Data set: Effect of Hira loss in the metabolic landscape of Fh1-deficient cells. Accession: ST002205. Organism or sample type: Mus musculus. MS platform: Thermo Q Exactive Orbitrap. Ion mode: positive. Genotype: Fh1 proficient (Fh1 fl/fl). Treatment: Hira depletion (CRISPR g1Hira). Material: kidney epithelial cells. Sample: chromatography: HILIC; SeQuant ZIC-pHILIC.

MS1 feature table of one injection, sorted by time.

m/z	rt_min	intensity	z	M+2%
227.139	9.40	2.6e5	-	-
72.081	9.40	2.5e5	-	-
160.097	9.42	1.1e6	-	-
92.016	9.42	1.1e6	-	-
213.123	9.42	7.6e5	-	-
229.118	9.42	4.9e5	-	-
139.050	9.42	4.7e5	-	-
332.005	9.42	4.4e5	-	-
130.086	9.42	3.9e5	-	-
380.173	9.42	3.8e5	-	-
99.055	9.42	3.0e5	-	-
375.198	9.42	2.8e5	-	-
180.086	9.42	2.5e5	-	-
167.081	9.42	2.5e5	-	-
142.097	9.42	2.5e5	-	-
554.184	9.42	2.4e5	-	-
321.114	9.44	2.0e6	1	14
212.111	9.44	7.0e5	-	-
217.107	9.44	4.0e5	-	-
151.096	9.44	3.7e5	-	-
610.183	9.44	3.5e5	-	-
244.118	9.44	3.1e5	-	-
213.112	9.44	3.0e5	-	-
218.102	9.44	2.8e5	-	-
290.134	9.46	2.9e6	1	-
217.129	9.46	1.3e6	-	-
239.138	9.46	9.7e5	-	-
157.170	9.46	6.8e5	-	-
313.175	9.46	6.2e5	-	-
111.055	9.46	5.9e5	-	-
332.999	9.46	5.6e5	-	-
141.066	9.46	5.2e5	-	-
212.115	9.46	4.6e5	-	-
305.251	9.46	4.5e5	-	-
190.117	9.46	4.3e5	-	-
349.153	9.46	3.7e5	-	-
125.107	9.46	3.2e5	-	-
300.201	9.46	3.0e5	-	-
205.037	9.46	2.9e5	-	-
232.117	9.46	2.8e5	-	-
